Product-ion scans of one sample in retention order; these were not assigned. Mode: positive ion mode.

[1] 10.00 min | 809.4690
226.9505:100
345.2199:40
348.0554:47
394.3122:47
401.2116:46
401.9265:42
466.5407:91
469.9040:52
482.9836:43
580.7555:44
594.8206:45
630.7597:42
806.7303:50
807.6567:42

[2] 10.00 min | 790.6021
71.9225:21
184.0722:100
362.9239:21
428.3412:25
466.5208:33
466.5460:35
469.3685:22
548.8155:25
561.4527:24
571.8303:23
610.2814:36
731.4936:31
733.9756:21
787.4716:22

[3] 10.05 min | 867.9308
123.9340:13
243.9508:12
246.0888:12
248.8254:12
402.3649:17
466.5374:100
467.5409:55
468.5414:25
545.7816:15
645.8043:16
679.7784:12
702.8571:13
731.3397:12
738.7298:12

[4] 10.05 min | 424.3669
90.9752:57
143.1072:36
164.1729:41
205.8246:35
222.9365:35
240.9191:100
244.8895:35
292.1488:38
308.9052:35
330.8917:39
342.8419:35
357.1527:72
385.2145:38
424.3633:51

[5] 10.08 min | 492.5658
129.9820:43
158.9668:40
240.9207:100
241.9206:38
242.9081:44
268.3006:56
270.3151:71
282.3230:41
287.9395:39
312.8881:51
339.2615:39
357.1553:46
373.2045:40
490.5280:58

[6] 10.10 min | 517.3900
107.9677:54
158.9731:100
181.0927:57
215.1407:49
238.0064:56
242.9052:50
277.0863:45
379.3484:51
382.8373:49
399.8670:48
431.2391:49
457.6804:51
515.3892:54
515.5471:51

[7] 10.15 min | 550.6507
158.9612:16
208.9428:18
263.2115:15
282.3156:44
283.3075:19
298.9076:15
312.1809:17
313.1802:100
314.1733:26
322.8742:17
330.8936:16
337.2163:16
338.8759:18
405.6787:17

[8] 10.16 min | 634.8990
158.9657:15
226.9526:100
227.9594:13
228.9465:12
281.9277:6
294.9470:6
325.8961:7
342.9981:7
362.9434:7
459.8284:7
480.3023:9
521.2117:7
582.3878:7
633.1407:9

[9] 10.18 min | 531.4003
139.0377:47
291.2438:58
295.0802:59
329.2354:54
342.8288:51
347.8424:52
352.3415:52
398.3638:100
475.3566:50
529.3829:48
529.4016:63
529.4099:91
529.4642:64
529.5283:51

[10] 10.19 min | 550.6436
158.9665:33
226.9420:32
263.1891:33
277.2014:38
282.3134:57
298.9254:33
300.9535:40
309.1623:35
313.1788:100
388.8451:33
413.1378:31
420.8515:38
504.2995:31
548.4405:33

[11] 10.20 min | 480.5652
135.1366:47
158.9740:34
172.1164:39
199.1221:56
230.9268:42
235.0643:59
283.2654:39
300.8879:39
302.8811:35
322.8569:46
371.1671:47
386.8382:35
478.3405:50
478.5413:100

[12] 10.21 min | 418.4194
105.0702:52
107.0687:63
158.9593:56
186.1927:59
235.1226:57
278.2953:68
280.2956:56
303.0754:61
304.2982:100
318.3010:59
322.2968:60
332.3502:56
359.2416:53
416.2681:72

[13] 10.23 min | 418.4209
106.0705:64
110.0619:53
110.1016:70
121.1034:100
135.1134:60
192.1506:56
219.1890:51
219.9432:55
252.2701:51
254.1116:57
283.8846:51
294.2788:48
305.3044:85
368.8990:49

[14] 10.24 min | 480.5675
140.9576:49
141.9531:54
162.9492:100
172.1096:68
202.9048:52
214.2543:61
230.9326:69
240.9037:50
242.2813:56
246.8838:54
322.8711:55
367.2245:48
418.2775:49
478.5369:52

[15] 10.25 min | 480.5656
140.9625:57
162.9444:89
171.0031:82
230.9391:62
242.2912:100
243.2799:65
270.3094:77
343.1633:68
400.2084:66
434.2203:65
441.3420:59
465.9255:82
478.4671:66
478.5344:61

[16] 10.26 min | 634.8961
90.9731:6
158.9675:15
197.9653:6
226.9505:100
227.9538:14
228.9534:7
298.9326:6
352.3524:6
362.9203:11
364.8402:7
395.9006:7
401.3427:7
429.2513:7
493.3323:6

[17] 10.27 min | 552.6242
226.2543:38
226.9415:30
254.2784:62
255.3019:27
265.9511:28
282.3076:100
311.1129:27
352.3934:28
372.8049:28
411.8218:39
464.5223:33
510.5476:30
550.6274:98
552.6174:42

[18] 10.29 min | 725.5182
135.0564:28
158.9644:42
193.1037:26
213.1453:30
219.0984:100
220.1008:31
221.1166:29
226.9561:29
349.1970:64
403.2865:52
491.1288:29
545.5457:27
685.4485:51
723.4639:28

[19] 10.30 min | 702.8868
112.8692:11
158.9573:10
158.9711:23
179.1348:10
207.0164:13
226.9549:100
227.9583:15
294.9356:37
339.1880:17
340.2033:17
362.9198:31
362.9697:14
454.8113:11
458.3288:11

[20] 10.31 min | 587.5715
107.9647:84
165.0790:66
211.0926:69
223.1912:66
284.3256:64
314.1024:82
383.2592:66
385.2430:75
385.2831:100
416.8341:62
463.3609:75
519.2755:71
585.4780:66
585.5737:75

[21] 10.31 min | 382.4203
95.0927:72
107.9640:55
140.9562:40
155.1503:45
158.1546:100
163.1382:41
175.1050:56
176.1616:56
193.0819:55
245.0987:47
277.1337:44
324.3181:42
345.7167:36
351.3510:31

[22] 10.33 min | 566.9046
158.9650:28
226.9536:100
227.9635:14
254.2713:11
254.2934:10
282.3187:25
294.9456:15
299.3206:10
310.3065:10
319.2176:10
390.8686:10
411.3108:9
521.5858:10
564.6038:9

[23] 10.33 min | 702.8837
158.9654:11
167.0669:13
225.9795:10
226.9520:100
227.9591:10
270.9881:11
339.1950:35
340.1852:21
362.9344:29
363.9278:12
373.3475:14
375.3246:14
430.9154:11
699.5541:13

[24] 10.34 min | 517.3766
122.0972:52
158.9664:97
175.0336:42
175.9502:48
268.3012:49
311.1559:56
334.8530:43
382.2976:54
404.4527:48
449.2391:46
485.3446:52
502.4994:46
515.3267:100
515.3984:78

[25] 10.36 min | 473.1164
116.0559:24
118.0427:23
122.0926:23
135.0030:21
158.9594:24
172.1162:100
174.1114:25
240.9077:23
240.9324:24
286.3161:31
307.1146:29
330.8987:25
429.2762:29
471.3611:22

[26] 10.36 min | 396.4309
142.1229:65
156.1370:69
161.8856:58
182.1538:62
193.0923:75
199.0891:58
200.2037:62
228.2327:56
242.2736:64
284.2868:100
284.3514:58
331.1664:64
378.4429:68
394.3979:58

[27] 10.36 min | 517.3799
102.9534:53
158.9545:92
176.0641:66
226.9471:96
270.3181:54
282.3267:48
294.3037:48
312.0786:49
364.8272:54
385.2026:57
449.2198:49
514.4058:48
515.3919:100
515.4218:52

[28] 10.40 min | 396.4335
113.0443:72
130.1274:51
144.1390:63
158.9747:72
195.0284:67
200.2001:88
230.1650:58
236.1394:87
242.3017:72
284.2888:55
285.3000:100
312.3177:58
329.1834:72
394.4038:54

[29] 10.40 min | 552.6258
226.2575:31
254.2894:47
282.3166:36
282.8617:23
283.3200:45
415.2813:23
464.5285:35
520.5646:22
521.5887:22
549.8256:25
550.1240:27
550.5344:23
550.6210:100
552.6234:30

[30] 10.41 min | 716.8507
57.0037:58
161.0167:61
215.0914:58
223.0659:60
226.9547:100
242.9333:83
265.9648:68
267.1756:57
398.8736:69
420.8434:85
425.1754:57
444.8736:61
466.8473:97
492.7951:55

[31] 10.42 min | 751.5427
221.1139:56
245.0423:25
245.1154:100
246.1146:95
340.3730:35
350.2008:29
351.1865:27
403.2746:62
480.5542:27
578.2970:25
581.7733:29
584.8224:24
709.4085:41
710.3998:38

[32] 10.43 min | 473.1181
102.1241:30
128.1415:43
133.0674:32
172.1155:100
174.1300:29
270.0204:29
311.3033:37
398.8904:32
405.3250:30
470.3561:46
471.1041:58
471.2589:46
471.3732:46
473.1125:84

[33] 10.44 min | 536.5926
99.1166:54
129.9891:54
129.9959:53
162.0934:49
248.8916:60
256.2631:100
265.9630:59
283.1362:57
284.3003:96
285.2990:55
322.8727:52
352.9323:66
382.8267:51
533.3593:58

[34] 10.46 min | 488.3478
140.9509:53
150.9853:55
179.0729:47
226.9515:100
227.0863:63
244.8985:56
283.8954:43
298.9157:48
352.8866:43
353.2864:49
354.2512:45
398.8735:57
486.2863:49
486.3634:46

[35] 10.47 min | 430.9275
90.9764:14
158.9652:100
160.9713:15
226.9532:18
231.8451:15
248.2175:12
287.1142:13
301.8866:13
311.2874:19
312.3107:13
318.3017:12
369.2253:14
428.4120:13
429.3126:39

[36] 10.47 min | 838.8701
159.9664:23
165.0582:25
226.9480:31
249.1769:24
297.0115:27
328.9454:22
362.9267:71
367.0662:24
380.3137:22
430.9093:100
566.8863:32
615.2584:27
650.7352:25
708.7999:23

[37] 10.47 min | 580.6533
221.1104:35
243.9394:51
254.2852:100
266.0686:33
282.3116:47
283.3198:54
330.8680:53
348.9069:34
380.8683:55
386.2651:34
492.5506:39
493.5569:38
502.8088:36
520.5740:35

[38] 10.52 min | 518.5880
122.0968:67
151.1758:67
158.9601:84
162.9342:72
175.9443:74
263.2796:70
343.1135:62
445.3398:64
452.8055:64
453.1694:65
515.3882:74
515.4739:71
516.5062:100
516.5495:91

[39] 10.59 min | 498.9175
59.8884:13
90.9806:12
107.9674:16
139.0709:14
158.9645:100
172.1202:14
211.7938:14
226.9481:60
293.1614:14
300.8828:17
322.8706:19
354.1034:13
485.3363:13
496.5450:17

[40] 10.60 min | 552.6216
226.2475:15
249.7475:14
254.2842:43
254.3210:14
255.2889:14
282.3209:32
283.3211:28
344.3444:15
449.4859:15
467.5143:17
519.3357:17
520.5860:14
550.5511:21
550.6306:100

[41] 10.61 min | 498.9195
91.0054:14
94.9372:17
111.1391:12
158.9628:100
158.9899:13
172.1231:16
225.0206:12
226.9528:24
293.1278:27
322.8736:29
344.8463:15
479.4334:13
495.5653:12
496.4509:13

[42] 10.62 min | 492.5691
140.9673:38
143.0927:44
185.8944:39
222.9094:46
240.9229:97
240.9753:37
262.8983:40
270.3150:43
281.9056:42
312.8751:100
364.8329:41
401.8610:41
489.4411:39
490.3256:45

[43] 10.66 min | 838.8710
158.9593:36
226.9511:100
230.7871:30
280.8327:28
294.9374:29
362.9268:80
430.9187:99
431.0255:24
498.8929:42
500.8923:27
567.8834:24
660.7350:24
663.7281:23
835.8936:25

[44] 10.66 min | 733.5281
217.1192:45
218.1256:17
245.1160:100
245.1638:19
345.2035:39
355.2244:40
356.2208:40
371.2215:34
372.2162:21
401.2629:29
402.2761:24
539.3567:20
540.3704:26
731.5883:24

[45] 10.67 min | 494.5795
158.9643:100
158.9924:33
159.8535:35
214.2601:33
221.1491:40
226.9445:32
242.2772:63
256.2640:34
271.3304:45
308.8074:36
327.8037:35
342.8388:38
492.3589:34
492.5441:96

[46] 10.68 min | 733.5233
217.1206:30
218.1290:16
226.9597:28
245.1150:100
246.1238:20
345.2029:94
355.2243:46
355.2744:15
371.2242:54
385.2635:13
401.2648:87
402.2644:20
539.3539:15
540.3851:14

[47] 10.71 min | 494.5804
135.0079:31
158.9639:84
206.1217:35
214.2381:29
223.9103:29
226.9554:82
242.2866:50
256.2756:62
263.8972:29
270.3240:44
381.2607:29
408.4372:29
463.6941:35
492.5504:100

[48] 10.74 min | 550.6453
142.1669:24
165.0911:31
175.9579:27
217.7558:24
226.2586:26
254.2810:100
255.2861:40
261.1457:24
268.3108:25
280.3026:26
282.3133:53
313.1936:54
448.0637:28
464.4970:29

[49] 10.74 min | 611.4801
177.1150:15
226.9706:14
243.9538:13
245.1158:100
246.1195:33
270.9761:13
285.1399:13
413.2684:14
465.2487:14
472.8701:14
609.3025:19
609.4327:14
609.4653:14
611.4877:14

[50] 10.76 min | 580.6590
90.9977:35
158.9657:32
226.9491:44
254.2825:96
268.3048:42
282.3182:100
283.3263:50
293.1783:32
298.3138:36
308.8945:40
446.2545:38
492.5372:34
493.5468:41
520.5663:33

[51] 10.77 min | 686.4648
133.0874:62
158.9662:68
281.0145:71
366.9124:71
377.8850:58
459.3438:61
461.3657:60
516.5122:61
616.4598:65
645.3677:60
678.0872:68
682.6093:100
683.3915:65
683.7578:60

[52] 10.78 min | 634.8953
158.9679:25
197.9964:10
204.0938:7
226.9522:100
227.9501:9
265.9839:8
362.9138:7
363.1906:7
430.2075:7
430.9149:8
479.3293:9
488.2766:8
498.3579:7
531.4498:7

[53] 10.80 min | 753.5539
136.1191:14
221.1157:40
245.1136:100
246.1159:20
246.1371:24
247.1151:15
349.2090:59
373.2304:31
396.9038:14
403.2843:52
404.2828:19
405.3094:14
432.3682:15
751.5295:18

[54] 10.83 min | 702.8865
64.0784:12
90.9749:13
158.9663:19
171.8828:14
177.1355:14
213.0397:14
226.9522:100
227.9633:12
282.0720:12
294.9358:14
307.1415:12
362.9267:39
430.9042:13
520.2965:12

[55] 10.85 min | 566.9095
119.9899:8
158.9649:42
178.9098:9
226.7946:8
226.9505:100
227.9609:12
227.9849:10
282.3162:24
307.3080:10
343.1160:9
510.5578:15
510.6230:9
523.1653:9
563.3350:8

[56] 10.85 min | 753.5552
221.1141:100
222.1224:29
226.9354:18
245.1151:26
349.1966:70
350.1979:29
373.2247:11
403.2784:58
404.2797:22
555.3962:21
556.4175:18
568.3197:12
641.7244:13
711.3879:12

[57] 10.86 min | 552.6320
125.1402:28
216.9094:28
254.2844:89
255.2894:36
256.2644:31
268.3048:48
282.3169:72
283.3186:28
298.3439:25
365.2262:26
413.8199:24
464.5338:55
521.5809:26
550.6206:100

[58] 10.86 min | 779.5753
158.9654:52
221.1145:60
273.1440:90
349.1937:100
350.1951:43
382.2950:29
403.2744:42
404.2863:36
498.8792:29
534.8613:32
556.7855:30
582.4118:38
654.2808:30
761.5187:31

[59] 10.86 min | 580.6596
174.9404:32
211.1629:30
240.2587:32
242.9198:33
254.2837:88
282.3178:100
283.3111:47
308.9060:34
312.8665:32
330.8950:60
338.4000:32
492.5417:91
506.5952:30
577.3499:31

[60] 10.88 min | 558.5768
150.9710:54
155.0708:49
216.9229:47
222.0782:60
224.9198:57
226.9584:100
240.9222:61
242.9428:54
312.8805:70
330.8891:49
403.2580:57
404.8246:64
406.9916:53
555.3922:48

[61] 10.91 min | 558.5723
119.0866:46
133.0951:35
173.1111:34
216.9260:75
240.9269:54
308.9050:100
310.8969:35
312.8864:79
357.1563:52
358.1549:38
376.9178:41
425.1270:34
548.5966:35
555.3978:35

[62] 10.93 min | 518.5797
107.9677:62
149.0956:60
175.9636:74
181.0285:62
211.1005:78
226.9510:89
270.3336:60
383.2229:71
485.3289:67
499.3527:75
502.2358:71
515.3808:100
515.5002:71
516.3587:64

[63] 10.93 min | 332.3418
91.0529:96
129.9821:77
130.0003:83
131.1658:26
131.9617:83
137.9107:100
196.9794:36
203.1038:98
236.0536:66
240.2724:96
262.9077:11
280.7587:36
330.3167:81
332.3397:96

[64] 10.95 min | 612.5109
140.0454:12
226.9528:12
251.2125:15
270.9869:11
273.1456:23
276.9278:10
284.2664:10
369.2233:10
384.7523:10
385.2672:100
386.2667:19
386.3568:10
431.8734:11
570.7735:11

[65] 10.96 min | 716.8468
56.9209:48
201.0426:43
211.1314:46
226.9499:64
242.9197:43
243.9558:49
355.2234:100
355.2760:45
385.2773:52
398.8782:76
406.3199:45
420.8680:58
488.8383:43
516.9277:49

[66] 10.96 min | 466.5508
112.0124:46
129.9877:100
153.1300:54
158.9588:69
221.0856:51
228.2344:56
236.1076:51
244.0676:61
259.1628:63
270.9866:66
331.0275:71
335.1495:50
353.2403:69
450.8900:59

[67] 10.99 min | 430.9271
90.9762:21
137.0966:11
158.8687:12
158.9645:100
159.9605:12
226.9514:23
305.1377:11
311.2870:19
335.1972:12
351.2108:11
383.2100:19
390.2790:11
429.3097:14
429.3178:10

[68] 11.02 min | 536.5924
129.9835:35
158.9662:44
226.9571:100
256.2768:34
284.3026:58
307.1639:41
319.2603:42
353.1901:40
404.2810:36
420.9065:44
503.3245:35
508.8482:37
533.3421:66
534.5676:56

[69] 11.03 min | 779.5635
158.9648:37
221.1120:64
245.1192:100
247.1100:32
343.7080:34
375.2048:40
376.2190:33
377.2502:30
378.2552:33
402.3166:30
429.2895:81
431.3206:86
494.5659:31
603.4360:32

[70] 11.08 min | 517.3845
107.9718:61
158.9593:79
175.9445:60
226.9525:60
239.0964:61
270.3137:95
277.0960:55
321.1878:51
334.8632:51
476.4778:52
508.1161:56
514.3962:66
515.3698:100
515.4341:74

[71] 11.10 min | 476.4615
116.0539:100
118.0513:46
126.0656:54
135.0006:63
158.9869:63
172.1075:99
174.1112:52
179.9786:46
340.0787:48
397.9290:46
417.2668:54
435.3152:55
445.4145:50
474.4403:48

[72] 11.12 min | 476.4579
133.0602:100
160.9811:93
172.1104:80
174.1033:78
205.0976:93
230.9283:78
270.0144:89
314.2032:87
340.3501:75
343.2060:84
406.3653:76
412.8476:76
473.3280:93
474.8084:87

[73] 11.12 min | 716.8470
158.9668:35
242.9178:51
311.3060:35
380.8831:52
398.8815:52
447.9075:55
449.8156:38
494.5870:37
513.3371:35
516.8505:100
625.4382:37
628.4998:34
647.5426:35
714.5798:35

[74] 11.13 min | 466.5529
123.0346:85
129.9879:95
132.9823:76
150.1339:71
158.9665:78
165.0834:71
197.9739:93
228.0460:68
233.1240:88
255.2417:71
294.1841:81
377.1827:76
409.2642:100
463.2989:73

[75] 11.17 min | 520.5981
90.9846:49
125.1231:67
169.2012:54
265.9645:60
269.3081:46
270.3149:100
291.1910:53
315.1769:48
322.8687:77
389.2165:98
518.3663:75
518.5441:70
518.5712:48
518.8516:49

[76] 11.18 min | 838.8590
226.9560:63
259.9655:18
261.9246:21
362.8775:18
362.9280:100
364.9142:19
430.9126:66
498.8917:32
501.9123:19
566.8999:51
636.7736:19
645.7808:18
655.5688:19
679.9254:22

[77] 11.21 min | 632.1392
90.9775:5
158.9658:11
171.0901:4
176.0352:5
205.1187:5
226.9534:100
227.9539:5
294.9414:5
319.2223:5
362.9374:10
441.3158:4
494.5703:8
598.4179:5
629.5265:5

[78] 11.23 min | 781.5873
140.1406:12
185.1289:11
221.1156:16
226.9517:25
273.1486:100
273.1932:13
369.8912:12
401.2732:16
403.2884:28
404.2871:19
429.2900:12
494.5967:15
624.8409:13
779.5058:16

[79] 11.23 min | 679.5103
158.9650:61
226.9458:100
243.9515:64
327.1565:47
327.1816:59
336.0007:55
371.1426:50
380.2564:59
406.9244:51
413.8600:66
472.1067:47
494.5412:53
519.8329:63
650.4578:71

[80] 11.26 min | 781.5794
221.1161:32
222.1157:22
235.1506:18
271.1551:18
273.1465:34
273.1878:27
349.2030:100
350.2065:17
401.2638:29
402.2579:20
403.2821:49
404.3029:26
648.6120:15
779.5024:18

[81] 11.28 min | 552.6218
109.9993:36
130.1494:32
208.9704:32
226.9555:73
254.2819:89
255.2806:37
268.3009:33
282.3138:100
312.2460:35
313.1713:53
338.3744:32
464.5048:69
482.5137:51
550.6274:84

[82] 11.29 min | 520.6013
144.9750:48
153.0907:52
193.0529:57
226.9508:58
242.2448:58
242.2850:90
270.3084:100
307.2005:49
486.3175:46
490.2495:46
517.1717:52
518.3525:82
518.4644:55
518.5486:46

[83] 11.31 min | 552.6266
116.0593:21
223.0683:22
254.2875:71
256.2654:22
282.3164:100
283.3171:31
313.1864:21
379.1813:22
465.5317:27
482.5178:29
483.5471:32
520.5741:26
550.6290:52
550.8223:23

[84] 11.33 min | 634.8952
154.9968:10
158.9644:36
199.0084:9
226.9545:100
284.2853:10
294.9372:17
301.0347:12
357.8316:10
463.5150:10
479.7621:9
494.5545:10
557.9406:10
587.5576:10
633.3696:9

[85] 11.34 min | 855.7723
189.1296:73
190.1493:100
191.0264:66
192.1713:69
194.1406:82
227.9509:80
311.9216:63
430.9194:83
431.4058:63
496.5948:65
534.8903:79
624.8125:99
681.3052:79
853.7544:66

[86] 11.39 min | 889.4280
63.9896:9
157.1850:10
158.9638:20
224.1542:10
226.1490:9
226.1770:9
226.9523:100
227.1439:8
227.9632:9
228.2712:10
230.1380:9
535.8463:9
611.7476:9
685.4188:14

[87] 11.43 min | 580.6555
158.9655:26
226.9494:39
254.2859:100
255.2804:18
262.9220:19
263.9094:18
268.2983:25
282.3159:80
312.8742:27
324.3597:19
432.8051:18
440.8581:20
492.5526:66
493.5574:24

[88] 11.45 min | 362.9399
49.0721:25
90.9778:29
107.0851:24
119.0903:21
123.0762:26
123.9824:27
151.0291:27
158.9649:100
158.9892:25
165.1164:28
179.1453:21
226.9510:48
303.1478:23
361.2430:30

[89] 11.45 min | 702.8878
147.0051:12
158.9674:29
226.9515:100
227.2058:11
227.9535:28
273.1549:11
294.9467:26
362.9205:36
363.9333:16
398.7856:12
430.9241:19
510.5813:13
680.1965:13
700.6064:12

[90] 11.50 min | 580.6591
158.9619:36
226.9502:46
254.2878:100
256.2573:50
282.3199:92
283.3230:65
308.9268:48
330.8870:34
492.5576:49
493.5772:42
494.5522:33
510.5588:42
548.8488:33
577.4142:46

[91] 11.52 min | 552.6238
109.1034:22
158.9622:34
254.2879:86
255.2923:22
256.2879:27
268.3006:27
273.0781:23
282.3179:100
283.3145:33
466.5319:35
482.5211:23
550.3269:24
550.6288:54
552.6199:23

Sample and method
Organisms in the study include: Acropora yongei, Pocillopora damicornis, Bryopsis, Halimeda
MS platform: maXis
Method: maXis instrument
Project: coral-algae laboratory interaction experiments
Keywords: coral, algae
Accession: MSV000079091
